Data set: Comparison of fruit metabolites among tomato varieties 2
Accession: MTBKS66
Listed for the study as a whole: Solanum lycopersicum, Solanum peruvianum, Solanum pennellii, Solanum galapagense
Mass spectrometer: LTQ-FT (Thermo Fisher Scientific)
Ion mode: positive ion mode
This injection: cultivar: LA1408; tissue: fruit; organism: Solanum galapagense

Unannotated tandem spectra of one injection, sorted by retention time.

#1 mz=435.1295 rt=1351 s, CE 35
tall (50-100%): [273.0784]

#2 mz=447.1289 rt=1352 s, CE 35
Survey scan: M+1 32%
tall (50-100%): [300.2271; 429.1456]
medium (10-50%): [299.1576; 303.3719; 339.9652; 366.2619; 411.2863; 429.9569; 431.1788; 438.2419]

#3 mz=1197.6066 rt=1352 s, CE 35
tall (50-100%): [1127.0291]
medium (10-50%): [933.6556; 1051.2268; 1097.5681; 1120.7521; 1121.9299]
short (0-10%): [579.6162; 977.3491; 1102.8169; 1117.8857]

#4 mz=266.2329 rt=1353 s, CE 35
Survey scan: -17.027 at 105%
tall (50-100%): [202.0443; 238.0190]
medium (10-50%): [166.1413; 249.1061; 257.8151]
short (0-10%): [167.1191; 173.9793; 203.0314; 222.2205; 238.9793]

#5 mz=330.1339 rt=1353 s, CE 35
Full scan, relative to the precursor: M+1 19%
tall (50-100%): [312.1160]

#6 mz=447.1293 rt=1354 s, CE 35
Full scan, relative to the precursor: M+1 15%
tall (50-100%): [279.0693; 299.2341; 318.3420; 429.3642]
medium (10-50%): [267.1572; 359.0330; 369.1782; 374.4037; 402.2086; 415.2801]

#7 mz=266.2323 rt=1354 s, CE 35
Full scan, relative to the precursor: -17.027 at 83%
tall (50-100%): [202.0930; 237.9526]
medium (10-50%): [166.1251; 167.1173; 249.0190]
short (0-10%): [119.0748; 174.0136; 223.2020; 238.8776; 257.8603]

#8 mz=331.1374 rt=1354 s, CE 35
tall (50-100%): [313.1270]
medium (10-50%): [252.9018; 254.9854]
short (0-10%): [175.0199; 176.8801; 250.1545; 271.1795; 283.0556; 287.1912; 315.0629]

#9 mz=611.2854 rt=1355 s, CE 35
tall (50-100%): [398.2681; 399.2534; 449.2126; 450.2244]
medium (10-50%): [366.2051; 367.2158; 397.2598; 438.1741; 448.2156; 579.2929]

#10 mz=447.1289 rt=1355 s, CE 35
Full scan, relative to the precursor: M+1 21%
tall (50-100%): [401.2655; 403.2871; 429.1060]
medium (10-50%): [272.2684; 279.9828; 299.3421; 300.2051; 307.0538; 404.1153; 428.1692]

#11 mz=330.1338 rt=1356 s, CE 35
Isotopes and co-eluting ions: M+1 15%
tall (50-100%): [312.1364]
short (0-10%): [284.1747]

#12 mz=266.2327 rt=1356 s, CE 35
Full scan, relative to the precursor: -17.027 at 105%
tall (50-100%): [201.9853; 237.9714]
medium (10-50%): [166.0799; 249.1985; 258.2052]
short (0-10%): [167.0744; 174.0150; 195.0213; 202.9929; 223.0947]

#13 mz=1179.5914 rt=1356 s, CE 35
tall (50-100%): [875.5157; 888.5812; 1033.3770; 1161.6500]
medium (10-50%): [675.5636; 871.6136; 1047.7039]

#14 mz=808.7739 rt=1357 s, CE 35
tall (50-100%): [780.1862; 785.5716]
medium (10-50%): [763.0445; 776.9255; 778.7949; 781.9829; 782.6124; 791.2773]
short (0-10%): [757.8731; 759.2335]

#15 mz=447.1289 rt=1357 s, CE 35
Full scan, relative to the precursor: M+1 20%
tall (50-100%): [429.2647; 433.3812]
medium (10-50%): [267.2715; 290.1254; 300.2228; 315.1191; 369.3237; 370.7834; 412.3899; 418.8206]

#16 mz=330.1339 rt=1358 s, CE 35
tall (50-100%): [312.1624]
medium (10-50%): [284.2255]
short (0-10%): [286.0311]

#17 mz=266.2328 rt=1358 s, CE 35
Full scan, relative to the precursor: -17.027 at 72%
tall (50-100%): [202.0571; 238.0686]
medium (10-50%): [249.0788]
short (0-10%): [137.9668; 165.9946; 167.1064; 174.0596; 223.0742; 248.2632; 258.2227]

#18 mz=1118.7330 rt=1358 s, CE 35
tall (50-100%): [1029.0618]
medium (10-50%): [574.4546; 671.7922; 780.9559; 794.2903; 1026.5688; 1080.8021]
short (0-10%): [410.1247; 1030.7571; 1100.2905]

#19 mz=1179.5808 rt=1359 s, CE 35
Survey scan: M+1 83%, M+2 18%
tall (50-100%): [999.2925; 1059.2567; 1094.7915; 1140.6361; 1141.5867; 1142.9526]
medium (10-50%): [578.3860; 668.2997; 901.6996; 1161.5568]

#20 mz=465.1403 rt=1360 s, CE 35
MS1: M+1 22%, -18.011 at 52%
tall (50-100%): [303.1136]

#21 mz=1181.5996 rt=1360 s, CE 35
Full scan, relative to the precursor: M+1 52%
tall (50-100%): [1019.2732]
medium (10-50%): [417.2275; 725.1260]
short (0-10%): [441.2010; 581.3928; 917.5554; 1162.5468; 1163.9011]

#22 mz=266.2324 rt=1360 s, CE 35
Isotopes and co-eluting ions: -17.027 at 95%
tall (50-100%): [202.0896; 237.9780]
medium (10-50%): [166.1263; 257.8185]
short (0-10%): [166.9674; 174.0470; 224.7975; 239.1583; 249.1897; 256.9559]

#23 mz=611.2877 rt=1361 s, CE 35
tall (50-100%): [398.2839; 399.3452; 449.2598; 450.2256]
medium (10-50%): [195.1190; 366.2117; 397.2410; 438.2474; 448.2430; 579.4214]

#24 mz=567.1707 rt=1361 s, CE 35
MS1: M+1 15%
tall (50-100%): [273.2092; 405.1202; 435.0419]
medium (10-50%): [285.2739; 315.1644; 369.0323; 387.0567; 544.0847; 549.1639]
short (0-10%): [477.1957]

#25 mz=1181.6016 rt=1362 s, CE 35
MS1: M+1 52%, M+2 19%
tall (50-100%): [417.1894; 887.1792; 1019.1361]
medium (10-50%): [561.2253; 579.1548; 725.4095; 741.2357; 798.0533; 1147.7329; 1163.8459]

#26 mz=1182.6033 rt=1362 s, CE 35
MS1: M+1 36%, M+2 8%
tall (50-100%): [579.3849; 1019.2310]
medium (10-50%): [417.3423; 470.2731; 725.2539; 886.9032; 887.5577; 1018.5276; 1020.3217; 1049.1902]

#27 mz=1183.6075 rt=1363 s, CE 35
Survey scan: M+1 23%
tall (50-100%): [417.3064; 544.3284; 1020.8406; 1021.5673]
medium (10-50%): [418.3099; 581.5192; 742.2324; 1018.4832; 1019.4185; 1036.2522]

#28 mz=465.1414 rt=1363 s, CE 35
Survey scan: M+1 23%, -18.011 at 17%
tall (50-100%): [303.0586]

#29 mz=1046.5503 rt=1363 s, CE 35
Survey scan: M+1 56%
tall (50-100%): [1028.5173]
short (0-10%): [392.4197; 410.4818; 590.4603; 914.5059]

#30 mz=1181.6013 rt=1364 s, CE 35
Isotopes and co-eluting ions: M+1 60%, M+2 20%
tall (50-100%): [417.3810; 1019.4133]
medium (10-50%): [578.9673; 579.6005; 613.5095; 671.3488; 725.3243; 887.0865; 1137.3170]
short (0-10%): [441.0597]

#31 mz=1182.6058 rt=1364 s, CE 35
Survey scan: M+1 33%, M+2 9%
tall (50-100%): [417.3167; 1019.3289; 1020.3167]
medium (10-50%): [418.2232; 578.9241; 579.5963; 580.4515; 725.1958; 887.3796; 1049.3875]

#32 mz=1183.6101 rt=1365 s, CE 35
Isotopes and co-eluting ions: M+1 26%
tall (50-100%): [810.8150; 1020.4501; 1021.2031]
medium (10-50%): [417.2863; 580.1737; 888.1653; 1054.5664; 1079.1594; 1159.9351; 1166.1995]

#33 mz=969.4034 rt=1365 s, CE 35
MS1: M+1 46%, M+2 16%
tall (50-100%): [775.3582; 807.1873; 937.1724]
medium (10-50%): [613.2769; 645.2137; 814.3676; 901.1624]
short (0-10%): [684.2679; 774.7404; 919.1431]

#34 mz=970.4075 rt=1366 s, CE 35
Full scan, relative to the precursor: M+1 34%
tall (50-100%): [776.2961; 808.2554; 938.1814]
medium (10-50%): [613.2238; 614.2717; 646.1961; 775.2651; 920.4135]
short (0-10%): [807.1852; 815.2283]

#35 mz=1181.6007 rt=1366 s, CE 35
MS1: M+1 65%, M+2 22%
tall (50-100%): [417.2688; 1019.0518]
medium (10-50%): [579.0532; 711.4987; 725.2767]
short (0-10%): [575.2220; 581.2313; 653.5616; 671.3137; 887.5560]

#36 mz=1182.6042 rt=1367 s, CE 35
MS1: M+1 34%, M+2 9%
tall (50-100%): [417.3429; 1019.3248]
medium (10-50%): [579.2925; 580.6113; 886.6017; 887.2600; 1020.4016; 1134.3894; 1137.3569]
short (0-10%): [858.7306]

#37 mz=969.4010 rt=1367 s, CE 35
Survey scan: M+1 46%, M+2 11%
tall (50-100%): [775.2844; 807.1383; 937.3168]
medium (10-50%): [613.2668; 645.1998; 814.3513; 919.2539]
short (0-10%): [595.2701; 652.3755; 684.2817]

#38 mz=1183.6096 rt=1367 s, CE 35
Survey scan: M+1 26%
tall (50-100%): [417.9763; 1020.3132; 1021.0112]
medium (10-50%): [419.3710; 437.0311; 564.4020; 579.1737; 691.5002; 839.5475; 936.9719]

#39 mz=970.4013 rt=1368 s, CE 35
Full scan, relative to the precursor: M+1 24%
tall (50-100%): [776.1834; 808.2919; 938.2772]
medium (10-50%): [613.2698; 614.3074; 646.2381; 775.1874; 807.3209]
short (0-10%): [645.3486; 815.2158]

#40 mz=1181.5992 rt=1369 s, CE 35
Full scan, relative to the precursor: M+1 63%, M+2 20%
tall (50-100%): [417.2499; 1019.4738]
medium (10-50%): [527.2910; 579.4352; 725.3315; 741.1540; 965.3281; 1018.8506; 1046.9717; 1162.7626]

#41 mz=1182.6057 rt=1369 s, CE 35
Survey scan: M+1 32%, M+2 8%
tall (50-100%): [417.3445; 1019.2330]
medium (10-50%): [399.3257; 527.5465; 543.5352; 579.0658; 725.4431; 1020.3376; 1135.4124; 1163.4952]

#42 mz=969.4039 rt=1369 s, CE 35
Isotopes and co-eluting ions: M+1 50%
tall (50-100%): [775.2262; 807.2643; 937.1595]
medium (10-50%): [613.1374; 645.1815]
short (0-10%): [490.2332; 814.1728; 901.3039; 919.2059; 951.2161]

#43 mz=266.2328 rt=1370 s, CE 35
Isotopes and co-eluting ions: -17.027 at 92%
tall (50-100%): [237.9616; 249.1691]
medium (10-50%): [166.0152; 202.0893; 248.1796; 257.9196]
short (0-10%): [138.0299; 174.0747; 222.2498; 223.1520]

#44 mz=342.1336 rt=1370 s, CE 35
tall (50-100%): [222.0662; 325.1738]
medium (10-50%): [205.1614]
short (0-10%): [147.0645; 204.1454; 283.2089; 324.3220]

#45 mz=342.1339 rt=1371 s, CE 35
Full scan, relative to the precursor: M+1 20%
tall (50-100%): [222.1100; 325.1132]
medium (10-50%): [205.1627]
short (0-10%): [147.0489; 204.0935; 324.3268]

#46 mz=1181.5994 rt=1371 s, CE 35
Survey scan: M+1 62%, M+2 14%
tall (50-100%): [417.4834; 579.3766; 1019.2932]
medium (10-50%): [543.5551; 1162.9187]
short (0-10%): [329.2696; 381.3827; 581.2982; 705.4636; 1001.2903]

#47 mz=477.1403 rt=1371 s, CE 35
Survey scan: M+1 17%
tall (50-100%): [177.0476; 459.0717]
medium (10-50%): [176.1048; 310.9895; 320.9680; 339.1585; 369.1404; 382.2427; 395.3098; 439.7555]

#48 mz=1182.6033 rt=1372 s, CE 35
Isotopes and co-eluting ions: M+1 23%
tall (50-100%): [1019.3193; 1020.1389; 1160.9160]
medium (10-50%): [563.3010; 564.3804; 579.2311; 875.1732; 889.2161; 1021.0132; 1166.2667]

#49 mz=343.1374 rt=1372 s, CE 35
tall (50-100%): [222.1174; 223.1149; 326.1127]
medium (10-50%): [205.1363; 206.0917; 325.2769]
short (0-10%): [148.1679; 204.2234; 284.2092]

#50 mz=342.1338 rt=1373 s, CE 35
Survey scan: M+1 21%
tall (50-100%): [222.1179; 325.1488]
medium (10-50%): [205.0905]
short (0-10%): [147.0672; 204.1548; 283.1749; 324.2865]

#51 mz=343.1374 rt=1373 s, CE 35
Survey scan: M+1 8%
tall (50-100%): [222.0985; 223.1129; 326.2189]
medium (10-50%): [205.1058; 206.0614; 325.3428]
short (0-10%): [147.1287; 284.2063]

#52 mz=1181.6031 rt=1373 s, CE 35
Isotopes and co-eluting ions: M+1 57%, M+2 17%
tall (50-100%): [1019.1797]
medium (10-50%): [417.4331; 519.2014; 579.3427; 710.9434; 725.6515; 841.1344; 974.3156]
short (0-10%): [415.4406; 740.9708]

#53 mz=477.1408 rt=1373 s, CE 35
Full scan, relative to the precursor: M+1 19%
tall (50-100%): [177.1541; 459.2746]
medium (10-50%): [302.3336; 303.3069; 339.0217; 348.2224; 460.3361]
short (0-10%): [287.0223; 368.2854; 411.2561]

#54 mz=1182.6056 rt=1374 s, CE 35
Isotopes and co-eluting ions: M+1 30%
tall (50-100%): [417.4111; 726.0526; 742.7369; 1020.1281]
medium (10-50%): [399.6900; 766.4532; 810.3883; 1002.3866; 1137.6672]
short (0-10%): [918.5366]

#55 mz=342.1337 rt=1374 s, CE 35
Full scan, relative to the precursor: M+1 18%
tall (50-100%): [222.1122; 325.0811]
medium (10-50%): [205.1367]
short (0-10%): [147.1284; 204.0597]

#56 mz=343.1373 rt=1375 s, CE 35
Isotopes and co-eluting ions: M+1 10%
tall (50-100%): [222.1274; 223.1290; 326.1204]
medium (10-50%): [205.0876; 206.1546; 325.3047]
short (0-10%): [148.1614; 204.1723; 284.2167; 307.2712]

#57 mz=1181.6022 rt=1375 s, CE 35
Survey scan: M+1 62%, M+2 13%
tall (50-100%): [417.4541; 581.0004; 741.3904; 887.2324; 1145.3962; 1162.3916; 1164.3162]
medium (10-50%): [527.3540; 725.1501; 1066.0657]

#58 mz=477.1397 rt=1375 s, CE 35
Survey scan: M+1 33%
tall (50-100%): [177.0603; 433.2965; 458.9109; 459.9530]
medium (10-50%): [348.2103; 396.7781; 405.3374; 441.2487; 442.3446; 466.5694]

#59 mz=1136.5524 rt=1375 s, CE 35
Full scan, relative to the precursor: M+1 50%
tall (50-100%): [1076.4498]
short (0-10%): [458.4200; 620.4167; 1118.4547]

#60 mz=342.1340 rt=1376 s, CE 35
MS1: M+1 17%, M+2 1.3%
tall (50-100%): [222.1822; 325.1769]
medium (10-50%): [205.0664]
short (0-10%): [147.1514; 204.1165; 324.2949]
